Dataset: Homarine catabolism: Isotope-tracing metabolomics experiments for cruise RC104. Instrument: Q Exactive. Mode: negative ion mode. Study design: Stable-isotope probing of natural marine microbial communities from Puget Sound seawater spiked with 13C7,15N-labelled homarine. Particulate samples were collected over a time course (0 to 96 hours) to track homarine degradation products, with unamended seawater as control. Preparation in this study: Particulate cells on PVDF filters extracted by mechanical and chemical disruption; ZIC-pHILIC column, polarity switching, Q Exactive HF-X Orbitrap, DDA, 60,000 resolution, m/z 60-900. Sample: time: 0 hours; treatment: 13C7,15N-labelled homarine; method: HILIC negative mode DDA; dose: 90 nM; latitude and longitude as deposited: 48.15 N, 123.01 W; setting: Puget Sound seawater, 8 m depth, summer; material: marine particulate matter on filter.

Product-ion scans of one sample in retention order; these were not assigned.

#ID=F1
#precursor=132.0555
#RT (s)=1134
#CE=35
| ProductMz | Relative intensity |
| :--- | :--- |
| 50.002 | 5 |
| 58.029 | 3 |
| 64.018 | 9 |
| 65.013 | 15 |
| 67.029 | 71 |
| 74.993 | 14 |
| 77.013 | 5 |
| 81.045 | 20 |
| 90.016 | 3 |
| 90.034 | 4 |
| 91.029 | 96 |
| 93.000 | 6 |
| 94.878 | 2 |
| 105.045 | 29 |
| 106.040 | 2 |
| 121.984 | 2 |
| 130.040 | 3 |
| 132.056 | 100 |

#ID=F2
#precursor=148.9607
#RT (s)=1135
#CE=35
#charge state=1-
| ProductMz | Relative intensity |
| :--- | :--- |
| 74.993 | 56 |
| 75.993 | 2 |
| 106.040 | 3 |
| 148.961 | 100 |

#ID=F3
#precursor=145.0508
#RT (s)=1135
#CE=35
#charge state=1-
| ProductMz | Relative intensity |
| :--- | :--- |
| 50.002 | 4 |
| 62.937 | 3 |
| 64.018 | 4 |
| 65.013 | 8 |
| 65.997 | 3 |
| 69.932 | 3 |
| 77.013 | 7 |
| 100.924 | 4 |
| 104.024 | 4 |
| 118.040 | 100 |
| 145.051 | 41 |

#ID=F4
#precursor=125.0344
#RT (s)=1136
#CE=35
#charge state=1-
| ProductMz | Relative intensity |
| :--- | :--- |
| 58.029 | 24 |
| 65.997 | 36 |
| 67.029 | 65 |
| 69.918 | 22 |
| 73.028 | 39 |
| 84.008 | 24 |
| 125.035 | 100 |

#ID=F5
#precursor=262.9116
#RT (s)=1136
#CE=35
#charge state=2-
| ProductMz | Relative intensity |
| :--- | :--- |
| 60.992 | 28 |
| 74.992 | 31 |
| 156.942 | 18 |
| 206.952 | 18 |
| 218.281 | 36 |
| 222.914 | 46 |
| 223.931 | 24 |
| 232.948 | 19 |
| 236.435 | 16 |
| 236.922 | 70 |
| 236.933 | 35 |
| 237.421 | 19 |
| 237.434 | 17 |
| 245.440 | 14 |
| 245.939 | 18 |
| 249.424 | 14 |
| 249.911 | 100 |
| 249.923 | 19 |
| 250.412 | 33 |
| 258.429 | 49 |
| 258.928 | 93 |
| 259.428 | 32 |
| 262.913 | 79 |
| 271.419 | 34 |
| 271.919 | 58 |
| 272.419 | 15 |
| 280.920 | 31 |
| 306.900 | 20 |

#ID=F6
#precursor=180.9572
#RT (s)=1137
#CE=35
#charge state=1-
| ProductMz | Relative intensity |
| :--- | :--- |
| 74.993 | 100 |
| 82.040 | 3 |
| 140.965 | 46 |
| 154.040 | 2 |
| 158.975 | 18 |
| 180.957 | 4 |

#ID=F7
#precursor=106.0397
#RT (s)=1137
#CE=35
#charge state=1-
| ProductMz | Relative intensity |
| :--- | :--- |
| 64.018 | 11 |
| 65.013 | 15 |
| 79.029 | 1 |
| 106.040 | 100 |

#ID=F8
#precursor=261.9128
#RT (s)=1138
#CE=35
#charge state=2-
| ProductMz | Relative intensity |
| :--- | :--- |
| 60.992 | 8 |
| 73.062 | 5 |
| 74.993 | 25 |
| 123.687 | 6 |
| 215.936 | 9 |
| 220.421 | 6 |
| 220.432 | 14 |
| 222.943 | 10 |
| 223.905 | 5 |
| 224.943 | 7 |
| 225.443 | 6 |
| 231.949 | 10 |
| 232.450 | 6 |
| 235.933 | 27 |
| 236.433 | 13 |
| 244.925 | 5 |
| 244.939 | 24 |
| 245.439 | 6 |
| 248.923 | 15 |
| 249.424 | 9 |
| 257.929 | 100 |
| 258.429 | 31 |
| 261.913 | 58 |
| 270.918 | 36 |
| 271.419 | 20 |
| 279.922 | 6 |
| 428.884 | 15 |
| 429.884 | 6 |

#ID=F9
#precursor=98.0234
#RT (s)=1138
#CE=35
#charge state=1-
| ProductMz | Relative intensity |
| :--- | :--- |
| 66.008 | 3 |
| 70.029 | 4 |
| 72.978 | 3 |
| 98.024 | 100 |

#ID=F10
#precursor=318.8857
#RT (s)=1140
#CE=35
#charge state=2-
| ProductMz | Relative intensity |
| :--- | :--- |
| 66.962 | 16 |
| 73.195 | 16 |
| 123.307 | 14 |
| 244.932 | 24 |
| 253.938 | 22 |
| 256.996 | 14 |
| 257.923 | 32 |
| 258.423 | 22 |
| 266.928 | 31 |
| 266.942 | 100 |
| 270.419 | 22 |
| 270.913 | 34 |
| 270.930 | 16 |
| 271.412 | 14 |
| 279.917 | 66 |
| 280.417 | 22 |
| 283.408 | 19 |
| 283.905 | 25 |
| 292.891 | 14 |
| 292.906 | 28 |
| 292.920 | 50 |
| 293.408 | 30 |
| 296.397 | 31 |
| 301.911 | 15 |
| 305.896 | 35 |
| 306.397 | 17 |
| 310.931 | 52 |
| 314.904 | 28 |

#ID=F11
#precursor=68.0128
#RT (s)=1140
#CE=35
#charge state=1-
| ProductMz | Relative intensity |
| :--- | :--- |
| 50.002 | 36 |
| 65.997 | 4 |
| 68.013 | 100 |

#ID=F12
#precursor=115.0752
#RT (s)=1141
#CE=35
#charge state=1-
| ProductMz | Relative intensity |
| :--- | :--- |
| 59.013 | 6 |
| 62.055 | 4 |
| 68.971 | 4 |
| 71.049 | 12 |
| 71.066 | 4 |
| 72.957 | 4 |
| 73.037 | 5 |
| 73.039 | 24 |
| 74.993 | 45 |
| 89.013 | 7 |
| 100.943 | 4 |
| 112.976 | 4 |
| 115.075 | 100 |
